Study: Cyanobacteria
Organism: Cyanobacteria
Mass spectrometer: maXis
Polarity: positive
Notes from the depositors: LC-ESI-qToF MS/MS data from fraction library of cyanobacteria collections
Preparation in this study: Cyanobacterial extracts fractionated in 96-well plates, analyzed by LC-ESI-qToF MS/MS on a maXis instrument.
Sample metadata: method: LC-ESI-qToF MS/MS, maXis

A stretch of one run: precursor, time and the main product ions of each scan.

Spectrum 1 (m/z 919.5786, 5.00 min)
211.062 90
229.076 56
251.094 34
307.157 76
325.165 63
331.157 100
349.169 58
479.266 39
633.366 50
635.382 57

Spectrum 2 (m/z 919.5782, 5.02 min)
211.065 43
307.159 41
325.169 37
331.155 100
343.184 26
347.156 32
349.169 49
479.266 29
611.381 33
633.362 79

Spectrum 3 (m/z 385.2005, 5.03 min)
177.153 5
201.155 4
207.098 56
208.103 10
212.065 4
255.068 13
309.204 100
310.208 9
342.066 5
385.204 4

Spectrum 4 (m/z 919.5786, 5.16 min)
249.080 38
331.154 41
331.180 50
347.141 41
349.167 51
473.219 79
633.362 100
634.365 37
635.374 67
789.991 44

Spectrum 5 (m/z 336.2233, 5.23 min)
179.067 42
183.030 53
208.101 26
261.043 40
291.186 41
295.193 37
308.160 37
325.170 37
334.203 32
336.225 100

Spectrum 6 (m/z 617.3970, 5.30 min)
179.068 8
189.052 11
201.050 51
202.057 11
313.172 19
328.222 10
331.185 100
332.186 26
333.199 12
334.204 12

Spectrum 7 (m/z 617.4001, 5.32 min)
189.050 12
201.049 57
202.052 8
291.192 6
309.203 8
313.178 6
331.186 100
332.185 19
333.202 25
335.208 6

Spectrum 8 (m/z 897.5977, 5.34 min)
183.033 54
201.042 19
307.158 100
325.168 60
451.237 84
452.237 24
575.361 31
593.371 36
594.376 24
611.384 65

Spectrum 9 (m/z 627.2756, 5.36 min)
179.068 32
180.071 10
201.046 6
291.192 9
292.196 4
309.204 100
310.207 30
341.064 19
342.060 5
343.061 4

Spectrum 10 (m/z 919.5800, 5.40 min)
201.051 58
313.173 65
331.079 32
331.184 42
347.161 40
353.169 31
473.213 53
633.364 96
639.377 100
789.982 38

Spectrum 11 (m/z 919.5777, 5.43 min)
201.048 47
291.193 38
313.177 36
331.182 43
347.156 45
565.970 38
633.366 100
634.364 36
639.380 48
789.991 43

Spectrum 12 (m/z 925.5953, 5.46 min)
329.134 11
355.160 11
477.250 9
641.389 13
677.969 13
789.984 13
922.009 100
923.008 67
923.118 14
924.008 15

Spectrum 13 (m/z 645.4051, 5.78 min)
207.098 49
208.103 13
317.206 15
318.216 6
333.160 7
335.218 100
336.223 7
337.226 6
351.181 7
352.193 9

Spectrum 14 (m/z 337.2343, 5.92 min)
147.115 13
149.094 11
193.082 22
233.115 10
247.131 21
273.218 11
319.191 16
335.160 11
335.217 35
337.235 100

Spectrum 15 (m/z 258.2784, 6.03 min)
147.115 11
171.122 8
181.084 8
188.104 8
205.126 8
206.102 7
207.165 10
223.120 7
256.298 16
258.278 100

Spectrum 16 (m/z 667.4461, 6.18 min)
239.095 100
240.098 13
257.106 75
275.116 13
335.189 83
336.192 23
353.199 72
371.211 26
439.237 44
535.326 21

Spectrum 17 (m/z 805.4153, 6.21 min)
337.236 18
338.239 4
491.166 100
492.170 30
492.228 3
493.173 6
509.177 16
510.179 7
511.176 4
667.448 3

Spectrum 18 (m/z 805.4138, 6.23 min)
337.233 21
338.236 6
489.215 3
491.168 100
492.171 29
493.173 9
509.176 15
510.182 7
511.166 3
533.190 4

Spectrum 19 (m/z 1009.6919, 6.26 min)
239.095 22
245.110 22
257.112 42
341.207 34
359.216 39
377.198 17
381.197 62
695.442 100
696.447 36
697.456 19

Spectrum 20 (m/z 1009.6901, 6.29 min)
245.111 21
257.112 60
335.186 21
341.203 93
359.215 66
365.203 26
381.200 52
695.444 100
696.448 64
697.458 35

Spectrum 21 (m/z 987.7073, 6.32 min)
211.062 14
258.112 14
335.188 17
341.202 38
353.201 23
354.204 20
359.216 100
672.423 15
673.464 86
674.467 28

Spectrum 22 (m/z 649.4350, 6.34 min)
177.124 15
229.075 4
235.130 10
319.219 4
320.232 3
335.188 11
337.235 100
338.237 22
353.202 4
507.300 4

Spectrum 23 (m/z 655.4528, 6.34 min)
177.123 21
178.128 9
319.223 18
320.226 7
337.233 100
338.237 69
339.245 23
341.206 45
342.206 19
343.245 6

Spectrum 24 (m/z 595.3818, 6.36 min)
135.116 5
169.122 5
279.192 5
279.228 6
297.249 5
325.242 5
451.340 6
570.287 5
593.481 10
595.380 100

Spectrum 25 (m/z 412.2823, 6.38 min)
177.127 10
185.082 17
269.172 12
286.181 10
298.176 9
335.189 6
337.235 100
338.236 13
394.274 13
412.282 72

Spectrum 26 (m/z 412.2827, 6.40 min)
185.081 25
198.087 9
269.175 22
270.180 7
284.163 7
298.177 9
301.165 8
337.234 40
394.272 13
412.281 100

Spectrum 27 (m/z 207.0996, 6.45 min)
95.092 37
135.056 33
146.105 30
168.098 100
177.104 100
181.056 63
186.109 72
195.070 30
195.115 83
199.064 30

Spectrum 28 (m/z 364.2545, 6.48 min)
184.013 26
197.058 26
231.092 28
240.199 28
247.130 25
289.182 24
335.186 25
362.171 41
362.302 69
364.254 100

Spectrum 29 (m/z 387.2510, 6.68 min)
149.026 12
175.074 18
176.072 13
257.115 36
309.225 14
315.175 17
385.173 35
385.229 13
385.293 19
387.250 100

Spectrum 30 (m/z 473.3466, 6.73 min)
120.086 10
178.125 9
245.091 11
276.891 10
289.185 9
360.877 11
383.193 9
434.343 10
470.289 9
473.343 100

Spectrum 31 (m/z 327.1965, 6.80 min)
52.905 3
173.131 3
183.136 5
201.143 4
251.170 3
281.914 3
293.249 4
307.253 4
325.210 4
327.196 100

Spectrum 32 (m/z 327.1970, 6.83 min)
129.074 5
153.087 5
189.166 5
199.136 5
248.163 5
286.312 6
324.253 6
325.215 7
325.266 5
327.198 100

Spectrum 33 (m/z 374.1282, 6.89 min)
159.109 26
172.114 100
239.096 26
245.125 29
248.161 29
257.105 28
277.183 23
311.704 27
356.313 29
372.291 36

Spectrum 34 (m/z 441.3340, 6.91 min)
175.143 16
241.124 18
242.214 16
309.202 30
317.155 20
340.144 100
341.142 29
363.266 15
439.320 16
441.335 27

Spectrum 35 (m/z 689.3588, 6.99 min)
55.970 5
199.027 5
247.023 5
321.239 100
322.241 25
372.162 5
391.105 49
392.110 9
453.295 7
622.383 5

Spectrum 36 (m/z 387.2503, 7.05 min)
179.067 100
180.073 13
276.190 16
280.180 10
321.240 17
369.130 10
385.213 13
385.239 14
385.287 11
387.247 48

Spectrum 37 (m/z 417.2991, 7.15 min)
125.132 12
145.099 12
158.953 11
313.246 13
321.239 39
383.207 12
413.278 17
415.245 13
415.272 22
417.297 100

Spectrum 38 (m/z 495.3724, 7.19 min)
229.216 40
257.193 20
267.163 93
268.165 31
285.171 61
362.293 86
362.797 34
371.300 100
371.804 40
495.369 69

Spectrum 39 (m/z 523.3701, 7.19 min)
133.110 6
158.965 5
226.950 5
261.126 4
273.180 100
274.182 12
297.183 9
420.188 5
438.026 4
523.369 69

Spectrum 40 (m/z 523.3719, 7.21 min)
273.180 100
274.183 9
523.370 64

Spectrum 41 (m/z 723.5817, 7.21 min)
267.163 100
268.165 24
273.178 17
285.173 55
286.179 19
303.181 46
495.373 94
496.376 44
513.386 17
514.388 10

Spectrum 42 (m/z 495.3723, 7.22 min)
267.163 100
268.167 19
285.172 45
286.178 15
303.184 18
362.295 48
363.297 12
371.299 22
371.802 13
495.372 37

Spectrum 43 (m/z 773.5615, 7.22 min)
273.180 100
274.184 12
275.190 5
405.233 3
523.373 11
524.376 4
547.296 3
769.331 2
771.485 5
773.562 59

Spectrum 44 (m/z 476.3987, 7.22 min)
251.198 100
252.198 25
257.200 15
267.158 22
273.179 43
274.185 12
285.171 14
362.288 22
371.300 25
409.156 56

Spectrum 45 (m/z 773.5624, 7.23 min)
273.180 61
274.183 9
275.189 3
374.119 1
409.154 2
477.138 1
523.371 8
524.374 5
771.480 2
773.560 100

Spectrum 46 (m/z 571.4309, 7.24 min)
273.180 100
274.183 21
321.239 83
322.243 15
323.249 2
345.173 2
363.187 4

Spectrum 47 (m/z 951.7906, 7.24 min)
267.163 100
268.166 11
285.173 50
286.176 11
303.184 20
495.370 78
496.371 27
513.381 19
723.578 51
724.580 24

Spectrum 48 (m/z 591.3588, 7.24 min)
267.162 61
273.180 75
283.135 58
324.160 33
362.294 71
371.297 96
476.401 48
511.342 57
551.362 34
591.353 100

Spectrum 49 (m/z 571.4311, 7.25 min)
267.159 3
273.180 100
274.183 14
319.226 2
321.241 91
322.243 18
323.248 2
345.177 2

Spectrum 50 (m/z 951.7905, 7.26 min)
267.163 100
285.172 44
286.174 18
303.182 18
495.369 93
496.372 25
497.371 15
513.380 27
723.582 49
724.587 41

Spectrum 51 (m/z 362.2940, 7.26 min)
149.097 39
158.962 29
226.952 59
267.164 22
275.197 30
283.137 100
319.224 46
324.161 38
342.171 36
348.261 22

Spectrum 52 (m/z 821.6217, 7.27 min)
273.179 95
274.182 22
321.241 35
322.243 17
343.175 9
479.261 9
523.368 100
524.371 26
525.257 11
593.366 9

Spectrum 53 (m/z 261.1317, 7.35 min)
123.013 6
138.987 6
156.892 6
161.126 6
190.086 6
202.077 6
219.034 7
219.122 6
259.276 10
261.132 100

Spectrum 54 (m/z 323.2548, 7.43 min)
151.155 9
157.074 9
237.190 14
245.244 9
280.159 12
280.267 11
291.150 9
307.261 24
321.245 18
323.254 100

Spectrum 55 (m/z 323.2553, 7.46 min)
93.071 7
209.163 7
213.188 7
277.179 14
279.188 6
289.245 10
305.244 11
308.264 10
321.237 14
323.256 100

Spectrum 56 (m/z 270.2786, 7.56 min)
103.074 3
109.101 4
193.194 2
211.207 19
229.217 100
230.221 11
247.226 9
267.163 4
270.280 12

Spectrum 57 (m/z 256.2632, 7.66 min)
133.073 6
165.160 6
172.101 6
173.986 7
179.053 7
195.914 7
200.118 7
204.995 7
231.053 7
256.263 100

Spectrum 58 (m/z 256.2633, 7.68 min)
102.094 4
107.031 3
133.068 4
181.023 5
213.130 4
215.905 4
215.981 4
224.964 5
235.100 4
256.262 100

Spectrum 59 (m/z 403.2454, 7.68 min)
101.001 6
105.071 12
107.084 6
219.069 6
247.972 6
253.164 7
327.173 9
363.190 7
400.307 7
403.245 100

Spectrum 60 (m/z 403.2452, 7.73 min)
172.118 9
231.095 7
235.194 5
249.125 7
309.879 6
333.670 5
400.753 6
401.060 6
401.205 11
403.243 100
